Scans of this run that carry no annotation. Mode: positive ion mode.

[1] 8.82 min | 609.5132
173.153:232;175.130:101;231.197:89;365.135:91;597.951:272;598.452:232;598.955:82;599.458:166;600.433:206;601.422:86;606.468:668;606.969:999;607.474:419;607.976:177

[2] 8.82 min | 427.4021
105.068:88;107.086:173;116.083:95;137.134:145;173.096:92;206.194:92;219.176:95;269.187:131;270.196:85;276.106:81;385.295:92;409.345:999;410.353:293;410.439:159

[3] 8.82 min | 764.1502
115.076:426;115.111:147;117.090:250;173.155:999;175.132:275;231.195:745;232.199:132;233.173:195;289.233:327;290.240:129;291.216:165;337.104:452;349.251:158;405.308:140

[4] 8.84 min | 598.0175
115.111:238;117.088:201;173.154:999;231.193:184;233.173:222;241.204:301;269.715:456;289.238:251;291.215:359;298.740:414;299.240:192;356.788:242;543.374:171;596.495:334

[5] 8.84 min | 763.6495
115.111:479;117.092:667;173.153:999;175.133:344;231.195:667;232.201:185;233.173:327;289.235:306;291.215:214;337.105:416;347.278:281;405.324:185;407.306:252;465.341:336

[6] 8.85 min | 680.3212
251.051:30;269.718:33;337.106:537;338.105:136;365.135:999;366.139:197;367.143:63;383.138:34;439.206:46;452.848:25;495.264:31;663.449:73;664.458:27;677.610:25

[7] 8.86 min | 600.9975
115.111:319;173.154:630;231.195:380;233.171:359;243.174:231;269.721:297;270.215:250;298.738:390;327.763:224;365.138:511;597.954:771;598.456:999;598.956:623;599.454:245

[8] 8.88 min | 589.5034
115.111:322;117.091:422;173.154:999;174.154:366;175.131:544;231.194:207;233.173:611;289.232:329;291.216:229;337.104:255;349.252:229;407.300:200;582.406:285;586.108:200

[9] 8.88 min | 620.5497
117.088:274;175.128:341;231.195:262;233.173:262;269.712:244;305.137:250;611.968:518;612.463:250;616.929:402;617.446:847;617.935:999;618.136:408;618.440:481;618.497:627

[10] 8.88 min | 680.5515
251.050:56;327.077:98;337.104:695;338.107:239;365.136:999;366.140:286;383.141:281;384.146:59;439.203:239;440.208:57;495.268:61;663.454:509;664.458:165;665.458:83

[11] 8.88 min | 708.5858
251.043:69;327.079:99;328.076:48;365.137:999;366.139:272;367.142:124;383.139:141;384.144:95;439.200:204;495.269:128;496.268:59;607.394:66;663.455:199;664.458:112

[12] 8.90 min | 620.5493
173.153:395;175.144:229;609.415:234;611.973:302;612.472:249;612.974:336;616.931:799;617.433:585;617.933:999;618.119:249;618.429:409;618.501:795;618.901:595;618.938:287

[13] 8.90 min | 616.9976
115.112:727;173.153:595;337.105:525;405.333:404;411.365:363;597.956:454;608.422:949;608.916:595;609.419:383;611.968:444;612.472:575;613.427:999;613.934:595;614.443:454

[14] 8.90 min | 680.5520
327.078:155;337.105:443;338.106:99;365.136:999;366.139:290;383.141:255;384.144:73;439.202:312;440.204:102;495.265:116;611.417:78;663.453:464;664.457:273;665.455:75

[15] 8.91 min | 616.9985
115.110:303;117.090:363;173.152:454;233.172:394;277.211:363;280.188:538;335.220:409;337.099:310;608.420:962;608.917:666;609.424:318;611.972:379;613.431:999;615.015:310

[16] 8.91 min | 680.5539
251.047:122;327.077:189;337.104:381;338.107:86;365.135:999;366.138:283;383.140:430;384.145:110;439.204:373;440.210:90;495.267:223;663.451:698;664.455:297;665.457:108

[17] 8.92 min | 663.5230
175.135:237;231.193:219;251.046:449;307.102:206;327.077:999;328.087:212;365.137:231;383.139:774;384.146:375;439.202:599;440.211:287;551.329:325;607.394:993;608.388:219

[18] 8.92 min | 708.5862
307.112:66;327.079:131;328.082:45;365.136:999;366.138:153;383.141:307;439.202:268;440.207:136;495.269:153;496.266:83;607.389:59;663.455:337;664.455:164;665.450:76

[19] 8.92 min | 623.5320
173.154:237;231.193:120;301.726:115;597.951:122;598.454:127;611.963:150;617.796:148;619.920:213;620.410:136;620.482:889;620.909:230;620.985:999;621.482:572;621.990:239

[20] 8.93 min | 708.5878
251.043:77;327.076:180;365.135:999;366.137:319;367.142:76;383.139:242;384.143:138;439.205:319;440.206:116;495.267:143;496.265:74;663.452:484;664.456:300;665.458:115

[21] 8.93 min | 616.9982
115.112:367;116.115:387;117.088:591;173.153:408;295.222:408;365.138:357;594.083:357;608.420:948;608.922:999;609.409:500;611.961:663;613.427:551;613.941:398;614.483:428

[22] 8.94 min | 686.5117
109.063:673;157.120:869;273.206:825;295.224:977;309.280:586;358.909:608;366.135:999;411.341:586;554.392:608;607.366:652;612.419:630;666.460:630;684.028:717;684.626:891

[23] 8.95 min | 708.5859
327.078:267;365.134:999;366.137:247;367.141:73;383.139:397;384.145:62;439.203:452;440.205:134;495.266:274;496.270:99;607.395:100;663.453:749;664.455:299;665.460:90

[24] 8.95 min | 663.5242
173.148:184;233.179:197;251.043:236;307.113:131;327.077:999;328.082:220;359.262:115;383.141:724;384.142:346;439.204:517;495.259:147;496.261:115;607.389:596;608.387:309

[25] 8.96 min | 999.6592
175.148:26;281.977:24;327.222:26;337.104:999;338.109:180;339.114:35;611.435:41;665.466:26;685.428:134;686.434:74;687.440:30;701.537:25;767.336:25;786.532:35

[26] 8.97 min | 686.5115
119.095:301;157.122:999;185.135:349;214.155:337;215.164:686;216.161:481;233.177:421;270.715:337;273.202:674;291.222:505;319.747:373;322.728:325;611.422:481;665.464:361

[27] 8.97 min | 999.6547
125.101:17;231.202:17;291.122:15;309.274:18;333.207:27;337.104:999;338.108:246;339.108:64;665.473:17;685.435:159;686.436:102;687.446:51;785.549:19;943.566:17

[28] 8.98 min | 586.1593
115.112:494;117.088:689;173.152:999;233.174:453;272.199:270;291.208:356;330.233:281;371.236:253;579.430:258;579.773:299;580.427:293;580.762:258;581.100:339;584.445:522

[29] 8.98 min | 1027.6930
107.970:30;217.142:34;218.924:34;219.103:32;365.136:999;366.138:405;367.209:37;439.192:41;459.310:37;611.421:32;685.436:165;686.427:52;785.574:34;1025.727:34

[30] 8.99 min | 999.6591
142.942:33;173.154:28;321.807:30;336.155:30;337.104:999;337.165:31;338.108:274;339.117:94;387.405:30;415.197:28;685.438:141;686.444:95;687.439:67;785.554:61

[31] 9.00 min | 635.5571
115.112:303;117.089:427;173.153:338;175.131:262;233.173:503;272.195:296;301.722:331;626.973:999;627.474:448;627.968:365;628.477:344;629.451:248;629.956:283;630.450:248

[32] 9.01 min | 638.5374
173.152:240;231.193:197;233.170:117;269.722:129;327.764:129;337.097:160;626.977:168;627.984:177;629.955:126;635.490:965;635.991:999;636.491:579;636.990:283;638.534:166

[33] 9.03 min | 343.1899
105.033:358;106.033:83;133.085:134;163.074:999;164.075:102;165.077:147;287.021:86;293.215:67;309.212:51;311.219:61;327.197:77;340.385:67;341.260:83

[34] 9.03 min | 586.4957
115.112:365;173.154:341;231.191:335;243.175:389;291.216:269;298.741:275;301.217:287;578.770:371;579.111:293;580.421:742;580.759:999;581.092:568;584.442:454;584.779:347

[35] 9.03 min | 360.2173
105.033:343;106.036:54;133.085:18;149.056:18;163.075:999;164.077:139;211.165:18;226.947:19;279.193:17;322.210:18;341.218:20

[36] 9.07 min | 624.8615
115.111:917;117.091:402;173.153:999;175.134:515;231.195:682;233.173:504;243.181:320;269.720:760;298.741:644;327.758:521;356.782:457;617.804:385;619.453:331;623.142:402

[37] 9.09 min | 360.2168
105.033:403;135.104:25;151.104:18;156.947:18;157.112:18;163.075:999;164.079:129;165.084:46;169.053:20;192.953:19;221.120:19;310.208:18;314.692:24;358.296:19

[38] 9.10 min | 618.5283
115.111:464;117.091:374;173.153:999;174.157:158;175.134:461;231.195:394;232.198:114;233.175:348;289.236:175;291.214:639;333.170:129;368.273:123;407.303:193;616.935:123

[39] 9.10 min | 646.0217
115.110:436;117.092:375;173.154:422;231.198:496;337.106:999;637.149:335;637.941:557;640.987:543;642.451:979;642.823:463;642.947:443;643.478:322;644.144:751;644.475:905

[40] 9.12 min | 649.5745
115.111:35;117.090:51;173.153:79;289.234:40;337.104:999;338.109:279;339.111:41;640.989:84;641.490:49;641.995:62;645.952:215;646.459:164;646.953:152;647.453:79

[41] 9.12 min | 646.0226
115.112:198;173.154:376;337.107:258;411.356:258;637.440:241;637.941:272;638.456:248;640.992:218;642.452:999;642.824:184;642.954:195;643.158:191;644.145:516;644.478:265

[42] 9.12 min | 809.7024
115.112:405;117.091:631;167.032:264;173.152:999;174.155:292;231.194:434;233.174:584;283.262:735;311.294:349;365.135:330;447.297:283;480.404:415;640.948:358;725.431:283

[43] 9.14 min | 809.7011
115.111:353;117.089:360;173.152:999;174.156:220;231.194:360;233.169:420;283.263:600;284.267:300;427.296:286;638.954:220;640.437:373;640.932:220;807.519:213;807.718:213

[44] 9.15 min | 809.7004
115.112:520;117.091:526;173.154:999;174.160:314;175.131:314;231.195:360;233.176:263;283.260:931;289.237:314;640.448:383;640.943:285;801.592:263;806.553:251;806.650:263

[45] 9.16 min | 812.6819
115.112:143;117.090:82;159.116:73;173.151:118;231.194:133;233.172:88;365.135:61;561.401:60;641.450:69;809.616:848;810.116:999;810.618:460;810.883:60;811.119:439

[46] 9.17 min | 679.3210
173.151:25;233.172:27;283.263:27;284.263:23;327.081:24;337.105:490;338.110:83;365.135:999;366.139:238;367.141:52;640.445:49;663.449:21;677.451:21;677.565:22

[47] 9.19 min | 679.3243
115.112:28;173.155:43;272.200:34;283.260:47;291.218:36;301.215:28;337.103:459;338.106:115;365.137:999;366.138:296;367.139:68;383.145:39;439.207:41;676.606:35

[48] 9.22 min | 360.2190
94.047:19;105.033:278;106.035:40;151.094:17;163.075:999;164.078:111;165.080:16;192.947:17;241.175:27;275.037:16;323.217:16;325.204:18

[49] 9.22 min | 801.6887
115.110:879;117.092:480;173.154:999;174.152:340;231.195:769;233.174:869;283.266:400;337.097:410;407.303:360;798.584:350;799.050:320;799.533:350;799.570:420;799.898:509

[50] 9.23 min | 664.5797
115.111:435;117.091:533;173.153:753;175.130:363;231.193:451;271.189:307;327.760:507;655.995:876;656.496:999;657.010:599;658.474:369;662.535:343;662.554:384;662.836:318

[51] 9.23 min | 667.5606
115.112:80;117.090:137;173.153:182;231.192:85;233.175:59;655.997:168;656.500:166;657.000:91;658.475:73;664.146:70;664.509:885;665.012:999;665.512:626;666.013:109

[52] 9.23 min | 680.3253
115.111:30;173.152:28;214.156:22;233.168:30;283.262:34;337.104:528;338.109:128;347.277:25;365.135:999;366.139:250;367.138:30;663.456:33;677.449:22;678.036:26

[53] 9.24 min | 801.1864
101.056:344;115.110:532;173.152:827;174.154:319;175.130:475;231.194:999;233.173:671;309.273:295;330.239:295;337.105:295;347.282:336;356.778:328;799.582:319;799.633:278

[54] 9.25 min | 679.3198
173.153:27;233.174:46;283.261:46;337.105:438;338.107:127;339.112:35;365.135:999;366.138:179;367.144:22;414.816:26;663.454:30;676.609:54;677.467:39;677.530:22

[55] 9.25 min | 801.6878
115.111:367;117.092:212;173.152:999;175.128:275;231.194:516;233.175:323;269.718:318;327.764:275;328.258:169;356.782:343;365.139:188;424.330:188;798.633:179;799.595:179

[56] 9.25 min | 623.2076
115.110:422;173.153:930;231.197:431;233.175:758;269.718:405;272.199:620;299.242:491;617.466:508;617.799:999;618.137:956;618.472:448;619.124:999;619.452:990;621.413:534

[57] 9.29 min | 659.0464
115.112:275;117.092:213;173.153:999;231.196:534;233.175:210;269.719:434;298.741:247;299.239:170;327.761:216;347.280:174;655.998:867;656.501:810;657.002:752;657.500:233

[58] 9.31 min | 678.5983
115.113:34;117.089:27;173.154:27;337.104:553;338.107:139;365.136:999;366.139:190;367.142:47;669.998:27;670.509:30;674.975:68;675.476:90;675.977:62;676.474:41

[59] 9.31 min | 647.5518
115.113:118;117.090:113;173.152:173;175.133:69;231.195:154;233.175:134;261.199:59;289.233:54;337.105:999;338.106:164;465.339:53;644.481:59;644.808:55;645.457:59

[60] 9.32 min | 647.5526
115.111:103;117.091:82;173.153:362;174.152:52;175.132:167;203.165:45;231.194:199;233.174:104;289.238:53;291.216:106;337.104:999;338.107:98;644.128:54;644.807:72

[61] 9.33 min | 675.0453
115.111:92;117.091:65;173.154:124;283.260:56;337.103:361;338.107:55;365.136:999;366.139:86;666.466:58;670.013:54;670.508:53;670.973:192;671.471:190;671.973:95

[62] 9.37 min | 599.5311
151.077:58;157.117:65;191.181:79;195.099:68;197.229:56;240.240:65;243.173:58;261.114:82;281.240:77;295.185:135;365.134:70;411.362:999;412.362:265;413.366:121

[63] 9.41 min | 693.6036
115.111:661;117.089:676;133.081:435;173.154:661;175.155:483;233.180:612;365.138:483;381.113:645;382.110:451;446.310:693;685.008:999;685.518:531;691.551:500;691.593:435

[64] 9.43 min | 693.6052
115.113:284;117.092:312;173.155:528;175.130:284;231.200:352;232.203:238;233.173:210;298.728:221;299.240:329;685.013:999;685.519:959;686.023:301;688.008:238;692.025:284

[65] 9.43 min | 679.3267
115.110:40;117.087:27;175.134:31;233.171:26;337.104:465;338.107:147;365.136:999;366.137:298;367.139:59;425.317:27;663.448:24;676.552:27;676.664:28;677.457:43

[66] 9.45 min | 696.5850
115.110:74;117.090:89;173.153:146;231.197:54;233.177:39;243.178:40;311.220:42;685.012:80;685.518:83;686.023:38;693.530:800;694.031:999;694.532:406;695.031:196

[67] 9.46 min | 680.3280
115.108:32;214.152:35;243.173:25;289.241:27;337.104:434;338.108:112;339.107:52;365.135:999;365.189:25;366.140:200;367.139:67;405.317:26;677.443:35;678.518:25

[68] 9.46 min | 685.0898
173.152:999;175.130:417;231.194:733;233.171:539;298.739:797;327.757:632;356.784:424;365.139:546;366.136:438;367.140:503;681.857:596;682.837:546;683.173:963;683.504:726

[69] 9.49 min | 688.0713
115.111:519;117.090:255;173.153:709;175.131:178;231.195:484;233.176:305;298.739:235;301.214:299;327.763:220;684.488:235;685.018:999;685.520:741;686.019:716;686.511:293

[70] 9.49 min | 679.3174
115.112:21;117.092:26;173.153:26;175.133:43;233.177:24;243.173:57;291.217:28;301.223:31;337.105:392;338.107:103;365.136:999;366.138:305;367.144:88;677.666:28

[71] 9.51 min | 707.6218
115.074:19;173.155:19;227.202:35;243.095:26;255.234:24;283.263:54;365.135:999;366.140:260;367.144:45;703.994:58;704.497:121;704.993:39;705.510:42;707.615:40

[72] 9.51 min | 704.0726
115.114:42;173.154:69;227.200:49;283.263:102;309.281:41;365.135:999;366.140:200;367.134:51;699.987:91;700.493:65;700.870:40;701.197:40;701.519:45;702.181:43

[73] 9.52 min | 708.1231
173.150:42;227.198:44;255.233:28;283.262:76;309.207:27;365.136:999;366.139:213;367.136:47;703.996:41;704.494:99;705.003:104;705.499:68;706.470:183;706.618:63

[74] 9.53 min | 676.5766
115.110:21;173.153:54;175.131:27;231.193:20;233.176:23;243.101:17;289.240:17;291.219:25;337.104:461;338.107:72;365.135:999;366.140:136;463.362:16;674.483:18

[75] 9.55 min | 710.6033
117.090:113;173.154:58;283.263:74;365.135:999;366.139:346;367.137:119;706.971:111;707.478:124;707.545:600;707.973:158;708.045:542;708.475:64;708.547:151;709.047:88

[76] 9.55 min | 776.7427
157.117:119;255.229:105;283.262:999;284.265:210;309.277:99;427.295:110;696.004:108;696.508:110;698.486:315;698.990:102;699.986:99;772.571:99;773.575:105;775.051:157

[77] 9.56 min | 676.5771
115.111:40;117.092:26;173.153:85;174.156:31;175.132:33;231.194:45;233.176:25;291.216:27;337.104:423;338.107:71;365.136:999;366.137:180;367.141:29;523.383:20

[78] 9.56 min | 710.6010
115.111:99;117.090:75;173.152:74;365.134:999;366.139:517;367.138:161;706.464:75;706.972:160;707.473:182;707.547:599;707.981:85;708.048:540;708.550:248;709.050:127

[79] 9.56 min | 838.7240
117.092:602;173.154:896;225.192:411;233.177:734;291.220:441;309.276:941;311.273:397;698.475:720;698.513:999;698.979:647;834.693:543;835.250:426;835.699:441;836.543:397

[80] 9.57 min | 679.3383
115.078:26;117.090:90;173.152:66;175.131:70;231.195:26;233.173:53;291.215:56;337.104:433;338.106:131;339.111:26;365.136:999;366.136:244;367.141:52;676.605:24

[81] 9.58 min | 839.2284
117.093:406;173.153:999;228.198:439;231.197:384;309.279:614;349.287:329;429.285:362;662.611:538;698.499:417;699.985:549;749.444:329;815.080:538;836.631:977;836.689:560

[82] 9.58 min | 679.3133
115.109:30;117.092:46;173.152:119;231.195:48;233.175:66;283.263:39;291.215:33;337.104:547;338.106:110;349.260:31;365.136:999;366.138:278;367.143:68;454.437:30

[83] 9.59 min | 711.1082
175.135:77;365.135:999;366.139:562;367.143:201;699.546:86;707.475:155;707.544:530;707.974:183;708.048:801;708.482:99;708.551:479;709.049:234;709.498:111;709.560:166

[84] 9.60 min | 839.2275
115.112:619;117.092:717;173.154:999;227.201:358;231.198:369;233.176:413;298.739:402;311.292:326;654.507:369;698.481:575;835.689:521;836.570:369;836.692:413;837.137:575

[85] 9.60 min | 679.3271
115.115:56;117.090:68;173.155:52;175.133:107;176.136:31;231.193:34;233.175:56;283.259:36;337.105:550;338.109:94;349.254:32;365.136:999;366.139:240;676.611:31

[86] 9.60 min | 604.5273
117.092:307;173.153:421;233.175:265;261.109:229;365.136:999;369.265:229;598.123:271;598.459:235;598.787:500;599.450:229;599.775:337;600.107:439;600.441:463;600.781:331

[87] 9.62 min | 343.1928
105.034:312;106.040:101;107.966:49;124.046:54;135.120:59;163.074:999;164.080:145;173.138:52;241.141:62;261.107:65;291.186:59;307.162:49;308.198:52;327.233:54

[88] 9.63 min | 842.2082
115.075:82;115.111:190;117.091:127;118.092:72;173.153:171;175.133:72;227.200:124;371.239:108;698.495:74;838.636:777;839.140:999;839.638:737;840.149:297;840.656:129

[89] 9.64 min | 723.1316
173.152:881;175.131:283;233.173:283;283.263:535;284.269:299;307.266:315;308.262:283;714.865:323;716.546:307;720.497:464;720.545:275;720.630:535;721.048:393;721.322:999

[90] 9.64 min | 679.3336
173.153:31;214.155:33;231.195:42;233.176:109;283.265:41;337.105:601;338.109:222;358.273:33;365.136:999;366.140:242;367.142:30;405.323:30;676.604:65;677.600:54

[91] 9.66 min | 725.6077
117.090:171;173.152:154;231.191:99;233.172:94;327.763:75;381.110:113;543.382:73;714.030:102;722.196:108;722.321:82;722.550:999;723.055:709;723.554:483;724.058:191

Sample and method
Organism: Homo sapiens
Mass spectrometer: maXis
Material: skin swab
Dataset: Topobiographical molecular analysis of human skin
